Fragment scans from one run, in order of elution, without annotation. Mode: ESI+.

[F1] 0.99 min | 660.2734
115.0385 162
140.0049 38
200.1288 208
210.1100 87
217.9843 38
218.1393 88
219.1428 47
228.1222 99
229.0705 83
246.1340 999
247.1375 76
260.1219 38
264.1480 37
360.1692 49
378.1794 102
379.1785 41
388.1859 37
465.1648 36
485.2442 37
510.2268 53
536.0959 42
622.0248 66

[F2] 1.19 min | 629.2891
112.0506 98
151.9650 111
155.0818 142
171.0767 260
172.8672 105
185.0896 262
194.9958 111
245.1258 170
257.0810 119
274.1435 119
281.1210 105
300.9871 101
313.1495 121
323.1705 101
331.1553 264
337.1567 138
372.0849 117
388.1805 122
412.1750 193
482.4611 103
501.2287 999
502.2336 306

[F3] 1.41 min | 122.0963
77.0374 370
78.0419 60
79.0531 449
93.0678 40
95.0510 121
99.9504 70
102.0458 49
103.0534 999
104.0579 163
105.0466 168
105.0697 757
106.0723 224
107.0753 61
120.0576 70

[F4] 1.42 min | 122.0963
77.0377 426
79.0541 520
95.0351 47
95.0497 116
96.9946 97
99.9473 37
102.0425 42
103.0547 266
104.0657 86
105.0435 202
105.0701 999
106.0711 156
107.0782 31
109.9452 53
115.0076 41
120.0836 33

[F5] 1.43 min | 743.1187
103.0565 38
105.0691 210
106.0722 33
122.0982 120
229.1026 32
232.0983 30
345.1175 30
387.9572 36
400.0211 32
409.0427 36
410.2168 33
415.1299 34
417.1792 41
428.1435 34
540.0131 39
540.5870 35
565.0170 41
622.0292 999
623.0292 126
665.0645 32
696.7747 32
703.6334 34

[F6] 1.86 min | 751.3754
147.1105 102
207.0323 98
226.1623 98
244.1614 149
283.1022 251
283.1757 173
301.1870 192
380.1589 130
432.9983 112
451.1962 128
471.2756 92
508.2144 141
520.6249 106
526.2958 104
529.2941 92
538.1952 98
572.6107 135
602.0230 167
622.0291 114
689.9421 137
691.8796 100
751.3741 999

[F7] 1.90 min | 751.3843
112.0502 727
153.0705 514
155.0780 446
301.1813 999
333.9492 514
346.1654 543
364.1453 407
372.2200 398
375.9575 466
381.1583 786
392.0360 427
426.0225 534
432.0197 708
467.2966 466
517.0964 427
526.2896 437
539.0334 417
623.0339 398
625.4530 786
688.0724 398
712.9559 427
729.9376 543

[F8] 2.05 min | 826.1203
146.0582 16
188.0714 328
189.0742 32
205.0959 127
212.1227 11
298.1283 15
345.0510 13
508.1494 11
540.0070 25
564.1322 11
570.9666 10
622.0286 999
623.0308 118
644.0300 11
705.8976 12
725.4055 11

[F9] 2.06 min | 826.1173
146.0600 29
159.0926 16
188.0707 406
189.0763 22
205.0952 111
206.1030 30
227.0868 12
540.0034 14
622.0273 999
623.0317 160
624.0359 18

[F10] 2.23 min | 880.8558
163.0589 92
229.0806 89
274.0934 106
286.1358 89
287.1444 90
444.1726 251
598.2703 146
659.2771 142
659.7695 231
660.2640 241
672.2372 96
729.6718 113
755.9894 92
775.3506 136
783.3475 114
787.3245 89
787.8052 303
788.3266 472
788.8199 215
789.3182 89
878.3649 132
880.8511 999

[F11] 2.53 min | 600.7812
86.0587 66
120.0805 131
171.0772 260
173.0919 999
174.0963 83
177.1022 79
188.1003 79
205.0962 90
229.1598 53
256.1659 170
284.1613 110
286.1412 120
341.1818 94
355.1634 53
371.1525 94
375.1639 52
460.2567 94
461.2602 96
488.2444 122
541.2232 318
542.2266 69
543.2338 53

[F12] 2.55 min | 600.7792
86.0590 82
86.0943 56
120.0793 119
129.1015 52
143.0826 52
169.1324 52
171.0768 255
173.0927 999
174.0964 74
177.1030 141
188.1030 62
205.0932 57
256.1663 97
284.1604 104
286.1381 173
341.1823 64
428.1791 54
460.2546 137
488.2501 64
513.2288 88
541.2205 237
542.2289 100

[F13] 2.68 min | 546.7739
86.0940 249
104.0523 183
115.0847 163
127.0562 163
159.0974 175
166.0880 157
173.0918 210
183.1534 305
188.0708 999
189.0902 244
201.1196 203
205.0983 246
209.0946 199
214.1517 177
286.1373 273
318.1658 170
319.1835 262
357.2117 223
403.2369 194
415.2321 201
458.1592 161
544.2957 218

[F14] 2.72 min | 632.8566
86.0951 819
116.0701 999
120.0816 242
169.1379 507
181.0992 360
185.1682 216
197.1281 389
199.1066 489
209.0925 659
213.1210 219
227.1020 559
245.1265 327
280.1637 366
308.1627 229
309.1674 237
326.1718 309
393.2429 337
399.2518 306
421.2379 368
467.2733 232
631.3406 293
632.8596 371

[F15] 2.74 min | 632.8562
116.0714 914
155.0825 405
169.1303 428
181.0928 690
197.1276 355
199.1090 795
209.0914 498
219.1492 575
227.1048 629
280.1664 721
303.1312 486
308.1549 733
393.2472 999
421.2419 513
450.2437 382
470.2761 393
478.2592 648
479.2698 552
510.2363 390
568.3302 444
573.3274 370
632.8571 517

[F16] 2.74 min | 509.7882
86.0955 999
87.0982 282
102.0564 170
120.0788 264
149.0634 161
166.1248 148
201.9980 146
211.1091 363
216.0156 146
226.0795 392
228.1334 322
267.1148 152
288.2025 195
322.1942 329
323.1927 217
324.0860 193
340.1527 159
362.1441 179
381.1002 143
409.1809 311
435.2712 193
437.0097 141

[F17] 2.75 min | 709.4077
101.0746 91
187.1060 77
188.0728 108
199.1130 81
215.1396 999
216.1404 91
230.1078 80
316.1857 206
331.1569 63
332.1986 126
337.1572 66
380.7365 65
408.2381 66
409.2144 71
412.7202 67
453.2451 196
554.3187 76
566.3289 420
621.3418 65
639.3593 64
652.3190 63
693.2726 65

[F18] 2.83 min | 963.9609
204.0816 163
216.1053 133
230.1183 126
257.1285 151
525.9766 154
577.6959 124
586.1755 124
625.9186 137
646.0203 135
736.8589 273
754.8853 160
762.3167 149
831.4567 186
850.8522 142
862.6044 124
901.9993 137
906.7233 149
915.4662 209
915.9651 186
931.3130 131
951.9474 149
963.9580 999

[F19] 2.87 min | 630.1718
85.0291 138
129.0523 141
147.0649 91
153.0186 74
247.0411 50
303.0883 999
304.0868 192
325.0726 169
326.0775 92
328.0500 77
331.0996 581
334.0822 101
345.0974 118
401.0734 132
419.0583 125
476.1146 340
477.1158 84
483.1108 167
487.1176 78
503.0856 69
521.1024 66
549.6423 54

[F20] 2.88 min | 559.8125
86.0948 543
87.0625 94
120.0790 184
173.0609 93
185.1657 999
186.1685 200
213.1604 347
237.1311 107
242.1297 99
245.0769 156
253.1631 99
271.0939 94
316.0579 91
334.1763 108
340.1496 99
341.2202 94
412.2496 107
417.0859 104
425.1967 102
444.2157 107
496.2919 127
548.3508 138

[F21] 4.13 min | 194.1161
84.9565 51
90.9019 61
98.0607 67
107.0500 999
111.9456 51
111.9582 61
129.9453 99
130.0634 83
131.0870 89
135.0450 568
136.0413 111
143.9144 91
147.9548 75
154.9375 69
172.9879 91
178.1288 107
178.9160 71
179.0717 71
180.9001 73
184.8764 55
188.9291 57
194.1175 170

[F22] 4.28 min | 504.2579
80.9473 131
138.9019 76
172.9473 74
210.9204 74
211.9644 92
228.9597 104
266.9635 82
268.8923 92
313.2763 72
317.2368 84
320.8827 80
325.1409 100
335.8201 70
345.9605 76
354.2650 76
357.8467 86
393.8793 86
464.2710 80
479.1946 88
486.2589 201
487.2585 125
504.2620 999

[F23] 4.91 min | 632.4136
245.1558 46
319.2439 21
337.2535 37
355.2634 999
356.2667 291
357.2712 26
373.2751 209
374.2768 45
401.2495 17
410.2591 47
419.2608 18
419.7644 21
428.2692 25
431.2781 73
437.2763 20
447.2438 146
448.2460 42
465.2535 264
466.2583 50
467.2522 17
483.2656 64
484.2707 18

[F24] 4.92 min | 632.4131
147.1204 27
193.1282 29
199.1508 36
245.1536 20
319.2488 26
337.2499 61
338.2605 22
355.2643 999
356.2661 323
357.2808 27
373.2751 252
374.2785 79
410.2574 29
419.2592 43
431.2754 126
437.2694 40
447.2415 155
448.2467 45
465.2522 336
466.2576 114
483.2579 33
623.9128 20

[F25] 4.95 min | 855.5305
216.0948 50
355.2648 60
414.3022 57
431.2759 153
432.8831 52
447.2479 374
449.2449 64
465.2563 775
466.2543 151
467.2567 140
483.2630 234
484.2604 49
485.6674 61
615.3807 63
638.1747 64
651.9096 56
674.8692 49
710.8497 50
723.8224 49
758.2022 49
834.2802 65
855.5261 999

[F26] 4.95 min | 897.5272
337.1679 22
355.2676 64
373.2667 30
431.2771 179
432.2869 52
453.2585 92
466.2574 34
484.2482 22
489.2372 999
489.3137 31
490.2375 221
490.3390 27
491.2305 266
492.2367 58
492.7401 38
651.3918 64
659.3781 53
856.5273 67
857.5439 32
861.5444 54
862.5261 28
866.4823 25

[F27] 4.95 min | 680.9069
355.2625 999
356.2660 302
373.2732 438
374.2769 157
401.2504 78
401.7541 99
410.2590 66
411.7561 57
428.2691 58
428.7451 45
431.2256 42
437.2686 104
447.2349 104
465.2541 324
466.2611 49
483.2664 71
546.2170 63
583.3403 47
614.9030 53
632.3980 60
632.9105 68
642.3695 42

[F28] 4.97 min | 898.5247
80.9467 104
254.2034 43
355.2571 61
431.2843 95
432.2777 109
453.2559 196
454.2664 109
471.2712 37
487.0691 41
489.2345 999
489.3279 38
490.2412 179
491.2314 291
621.2205 37
642.3810 42
651.8975 38
662.9064 38
704.3823 41
750.8406 39
781.8322 38
840.7571 39
857.5255 37

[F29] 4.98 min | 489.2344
82.9415 199
116.0018 123
121.1017 128
226.0045 159
271.1779 147
279.2098 116
333.9897 119
355.2682 221
374.1782 121
411.2278 415
425.4070 178
429.2336 268
431.2766 463
432.2802 358
447.2468 944
452.2689 119
453.2646 634
456.1617 152
465.2513 999
466.2570 254
470.2497 199
483.2643 365

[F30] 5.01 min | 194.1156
84.9598 111
90.9026 108
91.0542 83
102.9483 72
107.0490 717
108.0580 96
135.0448 999
136.9282 132
138.0229 50
138.9265 56
152.9536 60
157.9551 35
163.0247 42
164.9474 71
175.0871 74
180.9071 56
190.9743 83

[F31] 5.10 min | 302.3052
88.0767 94
100.0741 39
102.0940 90
106.0869 145
110.0709 40
150.9951 38
151.9543 31
165.0503 31
175.8860 37
186.0278 33
190.9188 44
193.0539 53
202.0210 36
202.9711 44
212.9164 34
219.9567 48
230.8621 44
233.1322 42
259.8848 38
259.9118 36
284.2956 213
302.3070 999

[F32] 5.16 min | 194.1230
85.9438 65
90.9465 70
94.0649 75
98.0209 80
100.9665 56
105.0541 48
105.0681 70
107.0501 999
113.9387 56
128.9527 78
129.9758 70
132.0896 99
135.0433 982
136.9381 80
152.9523 102
154.0724 51
168.9551 107
172.9518 65
174.8802 68
188.9241 48

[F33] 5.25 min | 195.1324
84.9598 56
94.0659 60
107.0491 500
108.0517 64
112.0926 70
116.0043 38
134.0577 59
135.0441 999
149.1081 55
151.0648 70
160.9201 45
162.0766 50
164.1431 42
187.9479 84

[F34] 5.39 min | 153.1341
82.0640 60
83.0112 91
84.9554 60
85.0386 67
91.0579 117
94.0656 97
98.0807 58
99.0954 102
100.9540 71
113.9634 80
118.9195 86
125.1033 52
150.9805 73
153.1374 999

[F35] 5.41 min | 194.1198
77.0395 84
84.9586 61
96.9958 65
105.0452 75
107.0481 336
109.1000 51
116.9983 73
135.0439 999
136.0496 58
136.9308 82
138.0235 140
141.9513 91
147.0667 72
150.9313 126
168.9910 61
176.0663 59
186.9363 96
188.9155 91
194.1192 310

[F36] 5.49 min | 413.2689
90.9752 88
101.0192 74
119.0864 109
136.0614 111
184.0708 104
188.9049 97
205.9507 81
215.9293 74
229.9341 83
274.8529 146
283.9233 88
287.0228 88
290.9651 79
293.0405 144
295.8860 121
300.2222 56
335.2847 107
339.0045 58
346.9828 109
360.2779 72
368.8843 114
413.2648 999

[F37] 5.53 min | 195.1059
82.9816 90
85.9463 76
95.0491 135
96.0506 73
101.9504 81
107.0483 506
108.0534 91
121.0296 143
121.0773 85
122.0325 57
125.0717 76
135.0443 999
135.0680 55
136.9308 52
140.9529 96
149.9090 72
166.0734 65
170.9149 50
179.1127 81
182.9012 62
190.9591 59
195.1075 67

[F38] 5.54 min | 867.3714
117.8991 39
243.0467 43
260.9277 44
388.9324 46
410.2004 50
413.4704 36
445.9675 52
451.2079 38
453.1649 999
454.0620 68
454.1779 149
455.1704 169
495.2442 39
504.2836 47
583.3293 44
606.0364 42
652.9088 38
674.9207 47
736.6177 55
741.2325 50
776.8768 50
785.5472 54

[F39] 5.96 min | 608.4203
221.1546 24
247.1705 28
339.2682 28
340.2702 25
357.2788 999
358.2839 276
359.2884 29
394.2627 46
394.7657 21
403.2667 24
403.7746 24
412.2747 33
413.2349 25
421.2740 34
421.7762 23
431.2468 157
432.2468 35
449.2592 201
450.2614 58
467.2705 134
468.2677 34
608.4209 21

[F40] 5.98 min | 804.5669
357.2800 79
358.2831 20
413.2669 16
415.2827 999
416.2859 193
417.2888 26
433.2932 167
434.2978 35
608.4203 56
608.9216 48
609.4232 22

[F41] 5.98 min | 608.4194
135.1171 27
175.1465 39
201.1671 24
215.1784 29
221.1561 42
275.2025 41
339.2675 42
357.2798 999
358.2816 278
359.2860 50
394.2678 27
403.2715 31
403.7708 30
412.7736 34
413.2328 26
421.2835 37
431.2483 162
449.2591 206
450.2595 54
467.2690 98
468.2701 26
599.4130 27

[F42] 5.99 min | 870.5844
82.9439 56
95.0864 73
216.0653 137
245.2510 51
263.2403 100
306.2828 49
337.2742 999
338.2743 231
446.1736 48
460.2830 284
461.2861 48
473.2360 121
474.2486 66
475.2332 203
475.7919 96
476.2435 128
478.2912 877
479.2965 181
480.2301 61
480.2910 54
676.3849 51
786.0812 48

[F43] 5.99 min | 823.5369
184.0723 86
281.1359 102
411.1854 79
413.2476 106
415.2852 174
429.2132 91
431.2576 379
432.2881 105
437.1955 328
437.2599 291
447.2427 84
449.2555 427
450.2658 228
467.2682 319
468.2666 190
600.3704 89
618.3980 78
618.8883 95
622.0533 82
627.9222 130
733.3621 72
823.5375 999

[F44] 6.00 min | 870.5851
82.9431 57
142.0280 45
246.1528 46
263.2378 86
306.2792 80
337.2741 667
338.2794 130
411.1965 52
437.2513 134
439.2742 59
460.2827 394
461.2859 109
473.2431 135
474.2419 271
475.2383 244
476.2369 114
478.2921 999
479.2951 138
483.1929 64
628.3297 51
647.8553 48
839.5329 45

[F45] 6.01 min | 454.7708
108.0909 41
161.1337 82
162.9817 61
191.1790 48
215.1801 114
216.1857 64
243.2143 64
247.1701 75
250.1865 49
256.2556 40
337.2762 43
340.9297 45
341.2850 50
357.2780 661
358.2818 126
415.2809 999
416.2008 43
416.2803 240
431.2234 43
433.2986 128
434.3022 102
449.2639 95

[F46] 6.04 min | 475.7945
104.1064 795
184.0702 466
185.0753 265
249.1569 249
250.1757 249
271.1371 288
280.1482 592
319.1909 491
337.2108 252
337.2740 530
413.2394 333
415.2838 692
416.2917 320
431.2471 996
433.2867 294
437.2624 498
438.2687 365
449.2538 999
450.2575 317
467.2659 462
473.2318 259
474.2094 265

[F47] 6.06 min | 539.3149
86.0964 24
104.1070 312
146.9824 54
162.9800 19
176.9899 24
231.0618 21
252.8960 19
280.1456 30
337.2719 120
415.2894 24
430.6885 19
431.2531 24
467.2683 25
483.2479 999
484.2506 146
490.2115 23
491.1971 33
499.2181 18
502.3455 32
502.7626 19
503.3241 25
539.3159 22

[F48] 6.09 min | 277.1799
86.0947 217
91.0552 140
97.0635 161
109.1049 134
121.0983 143
133.9913 175
136.0093 199
136.9287 318
136.9720 178
147.0433 999
149.0068 158
157.0708 161
175.1158 277
184.0738 416
185.9234 187
188.0770 196
198.9646 137
209.0898 137
213.1101 181
214.0670 140
217.0597 140
233.1301 250

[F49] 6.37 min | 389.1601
91.0539 240
108.9958 81
184.8839 81
211.0260 400
221.0769 81
229.0354 565
230.0309 125
247.0449 999
248.0483 125
252.1010 127
269.0446 110
287.0558 425
287.1131 125
288.0595 210
305.0671 427
307.0491 83
323.0754 516
323.8727 102
324.0804 308
324.8170 77
325.0709 117
347.2145 79

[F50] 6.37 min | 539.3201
101.0438 38
108.0913 35
115.9685 50
128.0125 36
128.9535 35
179.0756 56
185.0392 54
213.9230 41
216.0825 33
220.1830 33
220.8748 54
227.1757 42
236.9461 44
257.1157 34
270.3127 41
283.2637 133
337.7903 45
340.3212 168
380.3504 38
410.1154 37
442.4341 46
539.3180 999

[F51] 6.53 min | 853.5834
80.9470 105
204.0824 123
252.8697 151
264.9229 93
283.8192 93
284.8301 110
315.1644 98
325.1088 118
390.1009 118
391.9481 100
410.2220 90
420.7766 115
422.1309 103
514.2562 90
521.8999 95
534.2493 100
611.3379 110
615.0604 95
635.9195 103
808.4482 133
840.9889 138
853.5851 999

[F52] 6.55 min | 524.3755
104.1093 114
116.9808 33
149.1330 42
179.9150 35
184.0737 999
184.8861 51
185.0773 151
239.9960 34
243.8543 36
251.0921 35
252.1205 42
291.1823 54
324.9347 39
344.7732 41
353.3039 38
443.2043 42
451.2035 55
481.3357 42
486.0065 40
501.3049 46
505.3518 55
522.3487 40

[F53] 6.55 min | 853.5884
140.8239 63
141.0831 131
184.0749 273
197.1078 64
204.0921 64
210.1332 70
221.9651 61
280.8432 81
296.8619 88
307.0872 68
466.3075 81
474.2441 64
485.2607 70
544.9800 61
547.3474 68
555.1989 68
657.9446 61
669.6186 64
714.9734 70
749.9445 78
851.5886 64
853.5892 999

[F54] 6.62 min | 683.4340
82.9439 106
104.1081 91
143.9023 95
184.8910 189
194.0558 93
247.0129 111
320.0934 91
331.1840 89
341.0092 89
343.8168 113
345.2374 267
375.0254 113
382.2278 113
387.0282 89
443.2400 113
448.1495 95
474.6816 104
498.0737 89
539.1274 91
597.2147 95
662.4193 104
683.4321 999

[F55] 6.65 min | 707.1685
182.2197 67
184.0713 599
219.0656 76
226.9517 185
242.9364 94
253.1484 85
259.9768 63
261.0825 70
281.0931 61
285.0423 90
300.7990 61
302.8082 65
321.0548 72
357.0677 63
364.8619 67
406.2437 85
407.1549 74
413.2117 79
532.8836 77
542.2491 81
704.1947 68
707.1687 999

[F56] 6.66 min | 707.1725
111.9048 108
121.0234 65
125.0021 68
132.9874 100
184.0734 999
185.0804 224
226.9537 68
266.2867 61
285.0101 149
321.1803 109
357.0662 63
363.2304 68
367.1953 61
396.7920 68
426.2228 92
438.2032 61
460.2882 66
479.2277 77
538.2688 71
573.2195 68
691.3015 77
707.1700 793

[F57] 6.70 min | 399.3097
95.0843 81
114.0729 98
115.9686 130
117.9871 83
125.9890 96
127.1145 98
128.9664 136
159.0199 83
167.1026 81
173.9980 102
176.9872 79
178.9092 116
200.0735 83
237.0035 81
252.2721 118
254.2803 124
290.9593 116
298.2687 142
299.2757 100
337.9979 81
343.2206 81
399.3102 999

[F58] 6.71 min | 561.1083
115.9643 578
184.8949 513
198.1336 460
217.0388 657
220.0079 618
259.1332 592
266.1804 539
285.2781 486
327.0818 473
343.2166 618
383.1501 460
393.3013 526
395.2585 999
414.1348 618
423.2648 552
451.1213 539
476.1492 473
541.4768 473
546.0850 486
559.4257 723
559.5221 500
561.1119 946

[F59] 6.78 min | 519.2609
81.0665 89
86.0963 73
95.0807 76
173.1361 106
186.0745 86
199.0051 80
206.9261 60
260.8900 115
307.1025 106
307.1923 65
317.2070 61
340.2539 63
378.7516 82
403.8369 67
409.2696 65
420.2542 82
422.2287 65
447.3125 65
460.3521 67
516.2247 65
517.3746 383
519.2625 999

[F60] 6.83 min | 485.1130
132.9642 59
157.0061 64
184.8950 90
185.0795 93
186.9362 59
202.0954 78
202.9029 65
210.9359 62
215.0444 62
217.0364 85
219.1030 59
259.1227 62
267.1114 97
284.8138 65
320.3294 61
345.2310 78
422.2687 62
437.2439 59
437.2695 85
443.2739 65
466.3569 71
485.1142 999

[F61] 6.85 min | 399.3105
81.0702 85
83.0469 104
121.0645 318
161.0652 74
169.0489 78
197.0611 115
216.9647 83
228.0772 97
237.0790 110
263.8589 76
267.1394 117
301.2095 78
321.3303 113
343.2191 90
353.2635 94
356.1650 87
359.0125 127
362.8509 85
363.3240 74
383.3184 104
397.4203 122
399.3110 999

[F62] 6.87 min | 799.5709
80.9504 42
138.9083 35
163.1460 38
184.0732 646
186.0714 53
245.1544 35
319.2516 54
337.2479 60
354.2531 45
355.2667 999
356.2676 248
357.2734 92
365.1943 39
373.2715 166
497.2607 44
536.1039 35
601.2961 36
665.3824 33
710.5120 38
727.5355 43
745.5482 89
795.5067 50

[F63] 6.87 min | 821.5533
117.9587 27
125.0000 26
162.9961 27
182.0749 41
184.0727 999
185.0719 48
258.0518 27
299.8645 29
329.2116 28
374.2772 43
411.8488 31
449.2943 29
452.1908 29
469.7955 39
522.1725 26
545.2728 27
552.8608 38
629.1149 29
633.0015 29
758.6198 33
765.6111 30
821.5532 928

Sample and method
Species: Lactobacillus gasseri
Instrument: maXis
Study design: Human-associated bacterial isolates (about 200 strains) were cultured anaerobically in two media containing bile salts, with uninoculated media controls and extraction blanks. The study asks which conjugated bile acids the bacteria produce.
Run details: medium: fecal culture medium with bile salts; material: bacterial culture; strain: Lactobacillus gasseri EX336960VC06; method: polar C18 reverse phase, positive ESI, maXis Q-ToF; time: 72 h anaerobic incubation; extract: methanol
Dataset: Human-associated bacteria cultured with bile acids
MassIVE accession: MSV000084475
